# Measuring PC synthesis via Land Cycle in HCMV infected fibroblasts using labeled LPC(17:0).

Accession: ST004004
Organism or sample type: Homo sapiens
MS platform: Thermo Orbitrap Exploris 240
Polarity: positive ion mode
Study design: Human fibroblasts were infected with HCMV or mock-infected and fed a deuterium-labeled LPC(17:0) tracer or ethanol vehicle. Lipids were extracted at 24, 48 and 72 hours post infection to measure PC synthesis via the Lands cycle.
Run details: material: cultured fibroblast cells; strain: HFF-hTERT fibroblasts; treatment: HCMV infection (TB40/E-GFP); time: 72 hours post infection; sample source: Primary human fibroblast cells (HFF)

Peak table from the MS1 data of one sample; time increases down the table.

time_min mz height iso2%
11.68 893.6979 3.9e5 19
11.68 928.8311 1.7e5 -
11.68 1249.3483 9.5e4 -
11.68 946.7846 8.2e4 -
11.68 812.7602 5.3e4 -
11.68 575.5032 4.9e4 -
11.69 801.6933 2.9e5 -
11.69 838.7846 1.2e5 -
11.69 945.7114 7.3e4 -
11.69 962.7021 4.7e4 -
11.71 866.8157 2.1e5 -
11.71 1009.8179 4.4e4 -
11.72 698.6803 4.6e5 14
11.72 1216.0952 2.1e5 -
11.72 614.5865 1.7e5 -
11.72 900.8361 9.2e4 -
11.72 702.6178 7.3e4 -
11.72 472.2174 6.1e4 -
11.72 665.3081 5.7e4 -
11.72 426.3425 4.8e4 -
11.72 587.4557 4.5e4 -
11.73 1317.1306 3.3e5 -
11.73 796.6958 2.5e5 -
11.73 770.6797 2.5e5 -
11.73 1316.1272 2.4e5 -
11.73 697.5913 2.1e5 -
11.73 698.5946 1.7e5 -
11.73 1417.1618 1.6e5 -
11.73 787.5604 1.1e5 -
11.73 635.5160 9.4e4 -
11.73 770.6438 7.3e4 -
11.73 804.5499 6.5e4 -
11.73 295.1903 5.2e4 -
11.73 503.4135 4.9e4 -
11.73 559.4934 4.5e4 -
11.73 414.2639 4.3e4 -
11.75 741.6286 3.8e5 9
11.75 728.6335 1.5e5 -
11.75 1110.8536 6.3e4 -
11.75 447.1561 4.8e4 -
11.75 420.2461 4.2e4 -
11.76 683.3185 8.3e4 -
11.76 1049.8350 6.6e4 -
11.76 493.2584 5.4e4 -
11.76 865.7240 4.8e4 -
11.76 969.6932 4.7e4 -
11.77 864.8000 2.3e5 -
11.77 971.7276 1.1e5 -
11.77 965.7414 9.8e4 -
11.77 878.8157 9.8e4 -
11.77 467.2210 9.1e4 -
11.77 521.3665 8.6e4 -
11.77 751.5610 6.8e4 -
11.77 441.2976 6.8e4 -
11.77 720.4100 5.7e4 -
11.77 349.2948 4.9e4 -
11.77 548.3580 4.7e4 -
11.77 509.2121 4.5e4 -
11.79 892.8313 4.1e5 -
11.79 925.7950 3.9e5 24
11.79 955.8503 2.6e5 -
11.79 843.6824 1.6e5 -
11.79 912.8001 6.9e4 -
11.79 988.7175 6.6e4 -
11.79 574.3161 6.2e4 -
11.79 617.4661 5.0e4 -
11.80 1572.4284 2.4e5 -
11.80 860.7686 1.6e5 -
11.80 948.8346 1.1e5 -
11.80 939.8185 7.4e4 -
11.80 470.3685 5.7e4 -
11.80 461.2897 5.2e4 -
11.80 730.5355 4.7e4 -
11.81 926.8516 3.8e5 20
11.81 661.5316 3.7e5 -
11.81 710.6804 3.1e5 -
11.81 682.6490 2.5e5 -
11.81 1263.1716 2.4e5 37
11.81 1027.9725 1.4e5 -
11.81 964.7373 1.3e5 -
11.81 667.6130 1.1e5 -
11.81 1035.8344 1.0e5 -
11.81 696.6645 7.5e4 -
11.81 405.2101 6.8e4 -
11.81 1048.8316 6.6e4 -
11.81 722.6802 6.4e4 -
11.81 910.7845 6.1e4 -
11.81 579.4019 6.0e4 -
11.81 452.3217 5.5e4 -
11.81 517.2193 4.8e4 -
11.83 1287.3593 8.7e4 -
11.83 1319.1464 6.8e4 -
11.83 678.3630 4.8e4 -
11.83 673.5910 4.6e4 -
11.84 760.6956 2.1e5 -
11.84 711.5470 1.8e5 -
11.86 732.6646 1.6e5 -
11.86 733.6680 1.2e5 -
11.86 725.3654 7.6e4 -
11.87 1006.8783 3.5e5 -
11.87 532.2750 4.7e4 -
11.88 869.6980 2.4e5 15
11.88 927.7395 1.6e5 -
11.88 992.8630 9.9e4 -
11.88 660.3528 6.7e4 -
11.88 341.3049 4.3e4 -
11.90 904.8316 1.7e5 -
11.90 815.7098 7.1e4 -
11.90 903.8196 5.1e4 -
11.90 488.3006 4.5e4 -
11.91 786.7113 5.1e5 19
11.91 810.7535 5.0e5 12
11.91 890.8157 3.9e5 -
11.91 894.8473 3.6e5 18
11.91 886.7842 1.4e5 -
11.91 601.5219 8.7e4 -
11.91 713.5628 8.4e4 -
11.91 573.4399 7.9e4 -
11.91 575.5031 7.0e4 -
11.91 484.1553 4.4e4 -
11.91 756.6976 4.3e4 -
11.92 737.5627 4.9e5 14
11.92 692.6335 4.6e5 -
11.92 758.6800 4.4e5 -
11.92 776.7273 4.3e5 16
11.92 743.6443 2.2e5 -
11.92 772.6957 1.5e5 -
11.92 799.7149 8.4e4 -
11.92 699.6070 6.8e4 -
11.92 426.3425 5.4e4 -
11.92 443.1847 5.2e4 -
11.92 681.4829 5.1e4 -
11.94 762.7114 2.0e5 -
11.94 931.8502 1.5e5 -
11.94 683.5731 1.2e5 -
11.94 678.6177 9.3e4 -
11.94 1371.1777 8.0e4 -
11.94 543.4295 5.5e4 -
11.94 787.6034 5.2e4 -
11.94 490.3162 5.1e4 -
11.94 722.5267 4.5e4 -
11.95 687.5470 3.5e5 -
11.95 1320.1589 1.1e5 53
11.95 748.6956 9.7e4 -
11.95 680.6332 5.0e4 -
11.95 509.2121 4.2e4 -
11.97 736.6959 4.2e5 -
11.97 708.6646 2.9e5 -
11.97 1032.8941 1.6e5 -
11.97 712.6960 1.6e5 -
11.97 1282.1425 1.1e5 -
11.97 722.6803 8.4e4 -
11.97 209.2012 6.0e4 -
11.97 878.8155 5.8e4 -
11.97 379.1306 4.8e4 -
11.98 916.8311 5.1e5 -
11.98 948.8002 3.2e5 -
11.98 1323.8675 9.8e4 -
11.98 972.8004 7.0e4 -
11.98 1324.3673 6.9e4 -
11.98 954.7588 6.8e4 -
11.99 895.7136 4.7e5 13
11.99 841.7240 1.8e5 -
11.99 964.7174 4.9e4 -
11.99 447.3469 4.9e4 -
12.01 920.8628 3.5e5 -
12.01 1146.3276 9.1e4 -
12.01 947.7275 6.4e4 -
12.01 577.5187 5.2e4 -
12.02 929.7553 1.5e5 -
12.03 924.7998 5.1e5 -
12.03 1008.8940 2.7e5 -
12.03 966.8471 9.0e4 -
12.05 1646.4477 1.7e5 -
12.05 737.5628 1.1e5 -
12.05 786.7116 1.0e5 -
12.05 994.8788 6.5e4 -
12.05 503.4135 5.5e4 -
12.06 738.7117 4.5e5 20
12.06 721.5887 4.3e5 -
12.06 758.6801 1.1e5 -
12.06 724.6962 9.8e4 -
12.06 787.7150 9.8e4 -
12.06 661.4922 5.9e4 -
12.06 741.6790 4.7e4 -
12.06 762.4566 4.4e4 -
12.06 990.7329 4.4e4 -
12.06 554.3473 4.2e4 -
12.08 798.7111 5.4e4 -
12.08 532.4479 5.1e4 -
12.08 930.8106 4.1e4 -
12.09 867.7398 2.1e5 -
12.09 928.8136 1.7e5 -
12.09 763.5780 1.4e5 -
12.09 973.7429 6.9e4 -
12.09 490.3890 6.8e4 -
12.09 493.2584 6.0e4 -
12.09 435.3216 5.5e4 -
12.09 447.1560 4.3e4 -
12.10 946.8788 4.7e5 -
12.10 812.7270 1.8e5 -
12.10 784.6957 1.2e5 -
12.10 714.5661 1.2e5 -
12.10 948.8847 1.2e5 -
12.10 488.3369 6.7e4 -
12.10 769.6594 5.9e4 -
12.10 877.8036 5.8e4 -
12.10 349.2947 5.5e4 -
12.10 420.3448 5.2e4 -
12.10 420.3189 4.8e4 -
12.10 454.2282 4.8e4 -
12.10 282.2790 4.7e4 -
12.10 915.8190 4.7e4 -
12.10 936.8001 4.6e4 -
12.10 473.1522 4.2e4 -
12.12 866.8157 3.0e5 20
12.12 880.8313 1.5e5 -
12.12 551.5032 9.8e4 -
12.12 974.8159 8.0e4 -
12.12 1361.8774 6.5e4 -
12.12 955.7708 4.9e4 -
12.13 845.6980 2.3e5 -
12.13 912.8000 9.2e4 -
12.13 631.4816 4.6e4 -
12.14 341.3049 4.3e4 -
12.16 429.2401 6.3e4 -
12.17 996.8938 6.6e4 -
12.19 762.7114 2.6e5 -
12.19 734.6803 2.4e5 -
12.19 713.5628 2.0e5 -
12.19 764.7282 1.3e5 -
12.19 893.7553 8.5e4 -
12.19 451.3610 7.6e4 -
12.19 774.7115 7.5e4 -
12.19 420.2461 4.7e4 -
12.19 517.2194 4.1e4 -
12.20 871.7137 3.4e5 20
12.20 680.6333 2.1e5 -
12.20 685.5890 1.7e5 -
12.21 1322.1739 4.5e5 -
12.21 1317.2186 3.9e5 -
12.21 888.8001 3.7e5 -
12.21 1480.3251 3.7e5 52
12.21 906.8469 2.6e5 -
12.21 577.5186 2.0e5 -
12.21 880.8467 1.6e5 -
12.21 675.6065 7.6e4 -
12.21 335.2792 5.8e4 -
12.21 909.8822 5.4e4 -
12.21 974.9004 5.4e4 -
12.21 512.2641 5.2e4 -
12.23 684.6645 5.1e5 -
12.23 1351.2966 4.3e5 66
12.23 924.7998 3.9e5 -
12.23 1008.8940 2.2e5 -
12.23 1288.1322 2.1e5 -
12.23 1037.8494 1.6e5 -
12.23 1344.2381 1.6e5 -
12.23 698.6802 1.4e5 -
12.23 625.2362 1.1e5 -
12.23 489.4153 8.7e4 -
12.23 1309.2503 8.1e4 -
12.23 601.4859 7.5e4 -
12.23 769.6730 7.5e4 -
12.23 617.4660 7.0e4 -
12.23 715.5602 7.0e4 -
12.23 299.0616 6.9e4 -
12.23 913.8033 6.9e4 -
12.23 939.8187 5.7e4 -
12.23 1289.0833 5.7e4 -
12.23 676.5550 5.5e4 -
12.23 938.8153 5.5e4 -
12.23 661.4926 5.4e4 -
12.23 1012.9161 5.0e4 -
12.23 355.0699 4.2e4 -
12.24 1348.1902 1.4e5 50
12.24 788.7266 1.1e5 -
12.24 760.6956 6.5e4 -
12.24 548.3580 4.9e4 -
12.24 295.1903 4.8e4 -
12.24 394.1779 4.8e4 -
12.25 723.6042 4.9e5 -
12.25 1923.7617 1.5e5 -
12.25 681.4830 5.3e4 -
12.27 1506.3411 1.2e5 -
12.27 1398.8861 8.8e4 -
12.28 897.7291 3.8e5 -
12.28 1949.7764 2.0e5 -
12.28 1721.4678 1.9e5 -
12.28 949.7427 1.4e5 -
12.28 1720.4647 1.1e5 -
12.28 302.3052 6.2e4 -
12.29 1034.9097 1.2e5 -
12.29 484.2750 6.0e4 -
12.31 1019.9502 4.9e5 29
12.31 1302.2084 4.7e5 54
12.31 758.5660 2.1e5 -
12.31 731.5473 1.4e5 -
12.31 735.5593 1.4e5 -
12.31 934.8949 1.4e5 -
12.31 287.2731 1.2e5 -
12.31 803.5456 1.2e5 -
12.31 215.1793 1.2e5 -
12.31 809.5630 1.1e5 -
12.31 725.6630 1.0e5 -
12.31 219.2107 8.0e4 -
12.31 811.7569 6.5e4 -
12.31 955.7715 6.1e4 -
12.31 678.3630 5.5e4 -
12.32 741.5760 5.0e5 15
12.32 695.6439 4.4e5 -
12.32 1340.1634 4.1e5 47
12.32 724.6957 3.9e5 -
12.32 950.8155 3.8e5 -
12.32 1403.3286 3.5e5 54
12.32 906.8620 3.2e5 -
12.32 750.7111 2.8e5 -
12.32 1969.8331 2.7e5 -
12.32 1532.3566 2.4e5 61
12.32 1063.8651 2.3e5 28
12.32 682.6489 2.3e5 -
12.32 243.2107 1.9e5 -
12.32 651.6068 1.6e5 -
12.32 257.2264 1.4e5 -
12.32 259.2419 1.3e5 -
12.32 732.5517 1.2e5 -
12.32 1058.9097 1.2e5 -
12.32 229.1951 1.1e5 -
12.32 724.6595 1.1e5 -
12.32 233.2262 6.5e4 -
12.32 529.4139 5.7e4 -
12.32 853.7242 5.6e4 -
12.32 452.3218 4.8e4 -
12.34 603.5344 2.2e5 -
12.34 923.8814 1.7e5 -
12.34 1035.9132 1.0e5 -
12.34 341.2684 1.0e5 -
12.34 929.8472 9.7e4 -
12.34 273.2575 8.9e4 -
12.34 1357.2495 8.0e4 -
12.34 700.2518 7.7e4 -
12.34 1346.2480 7.6e4 -
12.34 631.4813 7.0e4 -
12.34 587.4557 6.1e4 -
12.34 428.1759 4.5e4 -
12.34 932.8260 4.4e4 -
12.35 706.6492 3.5e5 -
12.35 790.7425 2.2e5 -
12.35 1558.3720 1.5e5 -
12.35 517.4464 1.2e5 -
12.35 663.6110 7.7e4 -
12.35 543.4294 6.7e4 -
12.35 843.7396 6.4e4 -
12.35 676.5564 5.8e4 -
12.35 299.0615 5.6e4 -
12.36 711.6040 2.5e5 -
12.36 1312.1903 1.9e5 -
12.36 914.8152 1.4e5 -
12.36 467.2211 8.9e4 -
12.36 975.7585 8.0e4 -
12.36 906.2577 6.1e4 -
12.36 684.3218 4.9e4 -
12.38 976.8314 9.4e4 -
12.38 796.7380 4.6e4 -
12.39 740.7276 2.2e5 -
12.39 931.7706 1.9e5 -
12.39 656.6336 1.5e5 -
12.39 677.5623 8.5e4 -
12.39 726.7115 6.0e4 -
12.39 1350.2056 5.9e4 -
12.39 992.7487 5.8e4 -
12.39 878.7279 5.7e4 -
12.39 862.7844 4.8e4 -
12.40 1010.9093 3.1e5 -
12.40 930.8293 2.0e5 -
12.40 765.5937 1.4e5 -
12.40 814.7428 1.3e5 -
12.40 965.7301 4.8e4 -
12.40 504.3127 4.7e4 -
12.42 948.8947 5.0e5 23
12.42 952.8316 2.8e5 -
12.42 869.7554 2.1e5 25
12.42 1339.2093 8.7e4 -
12.42 907.8496 8.5e4 -
12.42 969.8663 6.6e4 -
12.43 764.7270 3.3e5 -
12.43 1036.9252 1.2e5 -
12.43 649.5889 9.3e4 -
12.43 957.7870 8.4e4 -
12.43 777.7303 7.7e4 -
12.43 822.7538 6.8e4 -
12.43 1089.8825 5.3e4 -
12.43 921.7291 5.2e4 -
12.43 379.1306 4.7e4 -
12.45 715.5784 4.0e5 -
12.45 736.6960 2.6e5 -
12.45 1376.2218 1.0e5 -
12.46 776.7272 8.7e4 -
12.46 441.2977 7.5e4 -
12.46 721.6598 7.0e4 -
